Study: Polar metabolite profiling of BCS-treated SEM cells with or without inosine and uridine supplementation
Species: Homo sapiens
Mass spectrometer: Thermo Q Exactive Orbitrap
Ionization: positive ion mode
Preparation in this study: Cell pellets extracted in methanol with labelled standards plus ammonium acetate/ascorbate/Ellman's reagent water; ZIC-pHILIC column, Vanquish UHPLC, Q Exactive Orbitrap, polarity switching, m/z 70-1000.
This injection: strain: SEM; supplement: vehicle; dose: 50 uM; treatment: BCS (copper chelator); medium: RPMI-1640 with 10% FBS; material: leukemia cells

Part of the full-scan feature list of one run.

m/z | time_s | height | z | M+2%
399.248 | 127 | 6.3e6 | - | -
629.384 | 127 | 2.8e6 | - | -
513.320 | 127 | 2.8e6 | 3 | -
421.761 | 127 | 2.3e6 | - | -
487.299 | 127 | 2.2e6 | 2 | -
509.312 | 127 | 1.3e6 | 2 | -
368.719 | 127 | 1.3e6 | - | -
474.292 | 127 | 1.1e6 | - | -
542.337 | 128 | 2.5e6 | 3 | -
401.262 | 128 | 1.3e6 | 2 | -
377.262 | 128 | 1.3e6 | - | -
557.680 | 128 | 1.1e6 | - | -
628.381 | 130 | 1.1e7 | 2 | -
606.370 | 130 | 9.3e6 | 2 | -
465.285 | 130 | 3.0e6 | 2 | -
868.509 | 130 | 2.4e6 | - | -
483.635 | 130 | 2.2e6 | - | -
761.463 | 130 | 1.7e6 | - | -
912.536 | 130 | 1.2e6 | - | -
572.021 | 130 | 1.1e6 | - | -
543.005 | 130 | 1.0e6 | - | -
784.489 | 130 | 9.7e5 | - | -
692.405 | 131 | 1.3e7 | 1 | -
650.395 | 131 | 1.1e7 | 2 | -
672.408 | 131 | 1.0e7 | - | -
694.420 | 131 | 1.0e7 | 2 | -
736.431 | 131 | 9.3e6 | 1 | -
584.356 | 131 | 8.3e6 | 2 | -
335.105 | 131 | 8.0e6 | 1 | -
716.434 | 131 | 7.6e6 | 2 | -
564.358 | 131 | 6.5e6 | 1 | -
780.457 | 131 | 6.4e6 | 1 | -
562.343 | 131 | 6.2e6 | 2 | -
160.043 | 131 | 5.3e6 | - | -
652.411 | 131 | 4.7e6 | - | -
443.272 | 131 | 4.5e6 | 1 | -
540.330 | 131 | 4.3e6 | 2 | -
738.949 | 131 | 4.2e6 | 2 | -
824.483 | 131 | 4.2e6 | 1 | -
696.436 | 131 | 3.5e6 | - | -
512.986 | 131 | 3.0e6 | - | -
176.071 | 131 | 2.8e6 | - | -
527.661 | 131 | 2.6e6 | - | -
399.747 | 131 | 2.4e6 | - | -
355.220 | 131 | 2.2e6 | 2 | -
468.959 | 131 | 1.5e6 | - | -
329.005 | 131 | 1.3e6 | - | -
423.275 | 131 | 1.1e6 | - | -
180.175 | 131 | 1.0e6 | - | -
629.886 | 131 | 1.0e6 | - | -
384.295 | 131 | 1.0e6 | - | -
302.243 | 131 | 9.9e5 | - | -
226.180 | 132 | 2.8e7 | 1 | -
244.190 | 132 | 1.7e7 | 1 | -
648.379 | 132 | 1.3e7 | 1 | -
377.233 | 132 | 4.7e6 | 2 | -
518.318 | 132 | 3.0e6 | 2 | -
496.339 | 132 | 2.3e6 | 1 | -
327.008 | 132 | 1.5e6 | - | -
346.706 | 132 | 1.2e6 | - | -
586.362 | 132 | 9.6e5 | - | -
608.385 | 133 | 5.5e6 | 1 | -
421.259 | 133 | 4.6e6 | 1 | -
496.304 | 133 | 2.2e6 | 2 | -
198.185 | 133 | 1.7e6 | - | -
557.011 | 133 | 1.6e6 | - | -
379.248 | 133 | 1.5e6 | - | -
357.235 | 133 | 1.3e6 | 2 | -
208.170 | 133 | 1.0e6 | - | -
869.513 | 133 | 1.0e6 | - | -
604.354 | 134 | 1.2e7 | 1 | -
561.331 | 134 | 2.9e6 | - | -
163.075 | 134 | 1.2e6 | - | -
212.164 | 135 | 8.0e6 | 1 | -
230.175 | 135 | 3.7e6 | 1 | -
309.227 | 135 | 1.4e6 | - | -
520.333 | 136 | 6.8e6 | 1 | -
149.060 | 136 | 3.1e6 | - | -
229.199 | 136 | 9.9e5 | - | -
560.327 | 138 | 1.1e7 | - | -
476.306 | 138 | 5.3e6 | 1 | -
343.295 | 138 | 3.0e6 | 1 | -
251.185 | 138 | 1.8e6 | - | -
214.180 | 138 | 1.1e6 | - | -
516.301 | 139 | 8.6e6 | 1 | -
241.170 | 139 | 7.4e6 | 1 | -
472.275 | 139 | 6.1e6 | 1 | -
198.149 | 139 | 5.7e6 | - | -
432.280 | 139 | 5.1e6 | 1 | -
388.253 | 139 | 4.3e6 | 1 | -
216.159 | 139 | 2.0e6 | - | -
240.162 | 139 | 1.7e6 | - | -
216.196 | 139 | 1.3e6 | - | -
258.170 | 139 | 9.6e5 | - | -
344.227 | 140 | 3.2e6 | 1 | -
428.249 | 140 | 2.6e6 | 1 | -
260.185 | 140 | 9.5e5 | - | -
470.068 | 142 | 5.3e7 | 1 | 8
283.175 | 142 | 1.7e6 | - | -
502.041 | 142 | 1.6e6 | - | -
300.201 | 143 | 2.3e6 | - | -
239.066 | 145 | 2.2e6 | - | -
184.133 | 146 | 1.3e6 | - | -
521.084 | 147 | 8.7e6 | 1 | 3
239.149 | 148 | 9.8e6 | 1 | -
256.175 | 148 | 2.1e6 | - | -
195.123 | 154 | 9.4e6 | 1 | -
114.091 | 157 | 2.8e6 | - | -
417.020 | 157 | 9.7e5 | - | -
167.082 | 159 | 2.0e6 | - | -
142.123 | 159 | 1.1e6 | - | -
170.118 | 161 | 3.2e6 | - | -
188.128 | 162 | 1.1e6 | - | -
168.123 | 164 | 1.1e6 | - | -
151.096 | 165 | 4.9e6 | 1 | 10
170.045 | 166 | 1.0e6 | - | -
246.170 | 170 | 1.5e6 | - | -
355.063 | 171 | 1.2e6 | 1 | -
477.950 | 178 | 4.5e6 | 1 | 21
466.907 | 178 | 2.0e6 | 1 | 20
873.921 | 179 | 1.2e6 | 1 | 31
123.055 | 180 | 2.8e6 | - | -
807.517 | 180 | 1.1e6 | - | -
829.530 | 180 | 9.3e5 | 1 | -
442.037 | 182 | 4.1e7 | 1 | 8
450.933 | 182 | 7.0e6 | 1 | 15
406.999 | 182 | 2.0e6 | 1 | -
763.992 | 182 | 1.3e6 | - | -
785.504 | 184 | 1.6e6 | - | -
697.953 | 184 | 1.2e6 | - | -
232.154 | 185 | 8.4e6 | 1 | -
410.940 | 185 | 2.1e6 | - | -
425.010 | 185 | 1.5e6 | 1 | -
165.048 | 185 | 1.3e6 | - | -
445.977 | 186 | 1.5e8 | - | -
447.973 | 186 | 1.9e7 | 1 | 4
127.039 | 186 | 9.7e6 | 1 | -
289.091 | 187 | 1.1e7 | 1 | 2
760.460 | 189 | 1.1e6 | 2 | -
692.405 | 191 | 2.7e6 | - | -
446.980 | 192 | 2.6e7 | - | -
257.076 | 192 | 6.0e6 | 1 | -
648.379 | 192 | 3.0e6 | - | -
736.431 | 192 | 1.8e6 | - | -
421.259 | 192 | 1.0e6 | - | -
652.410 | 192 | 1.0e6 | - | -
377.233 | 192 | 9.7e5 | 2 | -
824.484 | 192 | 9.3e5 | 1 | -
185.092 | 193 | 6.0e6 | 1 | -
604.354 | 193 | 2.9e6 | 1 | -
353.116 | 193 | 2.2e6 | - | -
780.457 | 193 | 1.4e6 | - | -
445.945 | 193 | 1.0e6 | - | -
608.385 | 194 | 1.3e6 | 1 | -
160.043 | 194 | 1.2e6 | - | -
432.279 | 196 | 1.1e6 | 1 | -
648.461 | 197 | 3.5e6 | - | -
221.121 | 197 | 1.1e6 | - | -
560.327 | 199 | 2.4e6 | 1 | -
476.306 | 199 | 1.5e6 | - | -
472.275 | 199 | 1.1e6 | 1 | -
170.081 | 202 | 3.4e6 | 1 | -
220.118 | 203 | 1.1e7 | - | -
647.458 | 203 | 7.1e6 | - | -
130.159 | 203 | 2.8e6 | - | -
414.035 | 207 | 9.6e5 | - | -
129.105 | 215 | 1.1e6 | - | -
180.087 | 220 | 6.7e6 | 1 | -
136.062 | 222 | 1.3e6 | - | -
114.066 | 227 | 1.2e6 | - | -
176.113 | 230 | 1.9e7 | - | -
166.086 | 230 | 1.3e7 | 1 | -
136.062 | 230 | 5.0e6 | 1 | -
172.106 | 233 | 1.5e6 | - | -
128.101 | 233 | 1.2e6 | - | -
129.105 | 234 | 1.3e7 | - | -
120.081 | 234 | 7.1e6 | 1 | -
126.101 | 234 | 1.1e6 | - | -
176.113 | 235 | 2.2e7 | - | -
166.086 | 235 | 1.4e7 | - | -
117.085 | 235 | 4.0e6 | - | -
114.066 | 235 | 3.8e6 | 1 | -
175.110 | 235 | 2.1e6 | - | -
289.055 | 239 | 4.5e6 | 1 | 3
139.119 | 247 | 2.9e6 | - | -
92.110 | 249 | 9.7e5 | - | -
89.997 | 254 | 1.1e6 | - | -
86.096 | 255 | 3.8e6 | - | -
204.123 | 256 | 3.9e6 | - | -
413.977 | 258 | 1.9e6 | 1 | -
139.119 | 259 | 1.1e7 | - | -
86.096 | 259 | 5.1e6 | - | -
148.060 | 263 | 1.2e6 | - | -
120.065 | 264 | 1.4e6 | 1 | -
132.102 | 266 | 1.9e7 | - | -
139.119 | 266 | 1.1e7 | - | -
118.086 | 271 | 7.6e6 | - | -
202.071 | 272 | 1.6e6 | 1 | -
192.087 | 274 | 1.3e6 | 1 | -
187.180 | 277 | 3.4e6 | 1 | -
92.110 | 279 | 2.9e6 | - | -
132.102 | 280 | 2.2e7 | - | -
414.005 | 281 | 2.6e8 | 1 | 8
378.968 | 281 | 3.3e6 | 1 | -
139.119 | 285 | 1.2e7 | - | -
809.977 | 287 | 2.3e7 | 1 | 25
89.997 | 287 | 1.0e6 | - | -
150.058 | 291 | 1.2e6 | - | -
132.102 | 294 | 2.6e7 | 1 | -
139.119 | 294 | 1.4e7 | - | -
86.096 | 294 | 8.7e6 | 1 | -
92.110 | 294 | 3.6e6 | - | -
118.086 | 295 | 3.0e7 | 1 | -
245.065 | 296 | 1.6e6 | - | -
219.097 | 296 | 1.0e6 | - | -
263.076 | 297 | 3.0e6 | - | -
124.087 | 302 | 1.4e6 | 1 | -
133.032 | 303 | 6.8e6 | 1 | 5
120.065 | 303 | 2.5e6 | - | -
155.069 | 303 | 1.4e6 | - | -
199.108 | 303 | 1.3e6 | - | -
156.072 | 304 | 3.0e7 | - | -
138.049 | 304 | 1.1e7 | - | -
188.071 | 304 | 5.1e6 | 1 | -
205.097 | 304 | 4.0e6 | 1 | -
150.058 | 306 | 1.6e7 | 1 | 5
104.053 | 306 | 1.2e6 | - | -
109.063 | 307 | 1.8e6 | - | -
158.068 | 307 | 1.4e6 | - | -
216.134 | 308 | 1.1e6 | - | -
129.105 | 310 | 1.9e6 | - | -
120.081 | 312 | 9.7e5 | 1 | -
130.159 | 315 | 9.4e6 | 1 | -
102.055 | 330 | 8.5e6 | 1 | -
120.065 | 330 | 6.8e6 | - | -
139.119 | 338 | 3.0e6 | - | -
150.058 | 338 | 1.7e6 | - | -
192.050 | 340 | 9.0e6 | 1 | -
160.133 | 340 | 4.3e6 | 1 | -
174.040 | 340 | 1.4e6 | 1 | -
118.086 | 345 | 1.3e7 | - | -
124.100 | 345 | 6.9e6 | - | -
178.123 | 345 | 2.4e6 | - | -
77.091 | 345 | 2.2e6 | - | -
222.097 | 346 | 3.6e6 | 1 | -
418.961 | 347 | 1.1e7 | 1 | 9
72.081 | 347 | 1.3e6 | 1 | -
116.066 | 354 | 1.4e6 | - | -
102.128 | 355 | 2.1e6 | 1 | -
122.084 | 358 | 1.8e7 | - | -
117.074 | 358 | 1.0e7 | 1 | -
116.075 | 358 | 1.3e6 | - | -
116.074 | 358 | 1.1e6 | - | -
836.913 | 358 | 9.9e5 | - | -
75.076 | 359 | 1.1e6 | - | -
116.071 | 360 | 1.8e8 | 1 | -
70.065 | 360 | 5.0e6 | - | -
102.055 | 360 | 1.4e6 | - | -
158.154 | 361 | 2.2e6 | 1 | -
230.186 | 362 | 9.5e5 | 1 | -
434.935 | 367 | 2.0e6 | 1 | 16
814.933 | 368 | 6.9e6 | 1 | 22
88.112 | 368 | 1.5e6 | - | -
165.051 | 368 | 1.0e6 | 1 | 15
130.123 | 369 | 3.6e6 | 1 | -
139.050 | 371 | 3.4e6 | - | -
176.128 | 371 | 1.0e6 | - | -
136.076 | 374 | 2.3e6 | - | -
206.102 | 375 | 2.6e6 | 1 | -
461.358 | 375 | 1.1e6 | - | -
130.050 | 376 | 1.4e6 | - | -
139.050 | 378 | 4.2e6 | 1 | -
74.096 | 379 | 2.1e6 | - | -
378.139 | 382 | 9.7e6 | 1 | -
285.058 | 382 | 6.1e6 | 1 | -
442.099 | 382 | 2.1e6 | 1 | -
321.129 | 382 | 1.1e6 | 1 | -
322.076 | 382 | 1.0e6 | - | -
319.063 | 382 | 9.4e5 | 1 | -
263.076 | 383 | 1.1e8 | 1 | 2
245.065 | 383 | 3.3e7 | 1 | 1
115.039 | 383 | 5.7e6 | 1 | -
454.177 | 383 | 4.2e6 | 1 | -
444.150 | 383 | 3.5e6 | 1 | 4
261.060 | 383 | 2.2e6 | 1 | 36
279.071 | 383 | 1.7e6 | 1 | -
227.055 | 383 | 1.7e6 | 1 | -
197.045 | 383 | 1.5e6 | 1 | -
382.134 | 383 | 1.3e6 | - | -
127.076 | 383 | 1.1e6 | - | -
170.092 | 383 | 1.0e6 | - | -
192.108 | 384 | 2.3e7 | - | -
182.081 | 384 | 1.9e7 | 1 | -
162.112 | 384 | 1.5e7 | 1 | -
174.085 | 384 | 5.6e6 | - | -
145.100 | 384 | 5.1e6 | - | -
136.076 | 384 | 5.0e6 | 1 | -
165.055 | 384 | 4.8e6 | 1 | -
146.118 | 384 | 4.4e6 | - | -
128.071 | 384 | 1.7e6 | 1 | 104
191.105 | 384 | 1.6e6 | - | -
188.101 | 384 | 1.6e6 | - | -
123.044 | 384 | 1.6e6 | 1 | -
147.044 | 384 | 9.3e5 | - | -
225.072 | 386 | 7.6e6 | - | -
190.035 | 386 | 7.0e6 | - | -
208.045 | 386 | 4.9e6 | 1 | -
399.146 | 386 | 1.3e6 | - | -
389.118 | 386 | 1.1e6 | - | -
144.029 | 389 | 2.1e6 | - | -
234.097 | 390 | 1.1e6 | 1 | -
289.055 | 391 | 1.1e6 | 1 | -
230.027 | 392 | 6.3e6 | 1 | -
307.065 | 392 | 3.6e6 | 1 | -
173.092 | 393 | 9.6e5 | - | -
175.108 | 396 | 2.0e6 | - | -
166.053 | 398 | 1.8e6 | - | -
122.084 | 401 | 5.2e6 | - | -
166.053 | 403 | 2.6e6 | 1 | -
172.067 | 406 | 2.3e6 | - | -
204.087 | 407 | 1.9e6 | 1 | -
247.057 | 413 | 1.2e7 | 1 | -
269.039 | 413 | 3.6e6 | 1 | -
252.108 | 413 | 1.6e6 | - | -
203.066 | 414 | 1.9e6 | - | -
319.005 | 417 | 3.6e6 | 1 | 8
323.012 | 418 | 6.4e6 | 1 | 9
104.071 | 419 | 1.6e6 | - | -
250.092 | 420 | 1.6e6 | - | -
354.083 | 420 | 1.6e6 | - | -
326.088 | 420 | 1.3e6 | 1 | -
192.050 | 421 | 1.8e7 | 1 | 1
122.081 | 421 | 8.1e6 | 1 | -
298.093 | 421 | 1.0e6 | - | -
249.060 | 421 | 9.7e5 | - | -
247.140 | 426 | 1.3e6 | - | -
202.035 | 428 | 1.1e6 | - | -
205.068 | 430 | 1.1e6 | - | -
104.107 | 435 | 9.3e6 | 1 | -
265.103 | 435 | 2.0e6 | - | -
165.087 | 435 | 1.5e6 | - | -
171.113 | 435 | 1.1e6 | - | -
185.092 | 435 | 1.0e6 | - | -
247.093 | 435 | 9.4e5 | - | -
293.098 | 435 | 9.3e5 | - | -
202.071 | 436 | 9.6e5 | 1 | -
214.032 | 437 | 1.8e6 | - | -
144.982 | 437 | 1.7e6 | - | -
130.159 | 441 | 2.5e6 | - | -
291.068 | 441 | 9.8e5 | - | -
133.069 | 447 | 7.1e6 | - | -
125.076 | 447 | 3.2e6 | - | -
130.159 | 448 | 2.8e6 | 1 | -
441.162 | 449 | 2.4e7 | 1 | 3
102.055 | 449 | 2.9e6 | - | -
118.086 | 450 | 6.8e6 | - | -
280.092 | 450 | 1.1e6 | - | -
124.999 | 450 | 1.0e6 | - | -
86.060 | 451 | 5.6e6 | - | -
412.117 | 452 | 3.1e6 | 1 | -
130.159 | 452 | 3.0e6 | - | -
310.113 | 452 | 2.2e6 | 1 | -
332.095 | 452 | 1.5e6 | - | -
132.025 | 452 | 9.2e5 | - | -
258.110 | 454 | 2.0e8 | 1 | 1
125.076 | 454 | 7.7e6 | - | -
102.055 | 454 | 4.2e6 | - | -
666.131 | 454 | 3.4e6 | 1 | 6
114.055 | 454 | 1.8e6 | - | -
274.092 | 454 | 1.2e6 | - | -
116.071 | 455 | 8.2e6 | - | -
133.069 | 456 | 1.4e7 | 1 | -
90.055 | 456 | 7.7e6 | - | -
86.060 | 456 | 7.4e6 | 1 | -
130.050 | 456 | 3.6e6 | - | -
132.066 | 457 | 2.5e8 | 1 | 1
132.076 | 457 | 5.5e7 | 1 | 3
104.107 | 457 | 6.0e6 | - | -
258.095 | 457 | 1.4e6 | - | -
362.083 | 457 | 1.3e6 | - | -
102.055 | 458 | 5.4e6 | 1 | -
233.077 | 458 | 3.6e6 | - | -
74.060 | 458 | 2.2e6 | - | -
184.073 | 458 | 1.2e6 | - | -
212.095 | 459 | 2.3e7 | - | -
86.060 | 459 | 6.8e6 | 1 | -
214.091 | 459 | 1.1e6 | - | -
120.065 | 460 | 2.3e7 | 1 | 1
147.029 | 460 | 1.4e6 | - | -
225.072 | 460 | 1.4e6 | - | -
78.067 | 460 | 1.3e6 | - | -
215.066 | 460 | 1.1e6 | - | -
132.026 | 460 | 1.0e6 | - | -
333.086 | 462 | 2.3e7 | - | -
125.076 | 462 | 1.1e7 | - | -
338.050 | 462 | 5.1e6 | - | -
717.060 | 462 | 4.0e6 | 1 | 47
446.053 | 462 | 3.6e6 | - | -
355.068 | 462 | 2.0e6 | - | -
342.044 | 462 | 1.8e6 | - | -
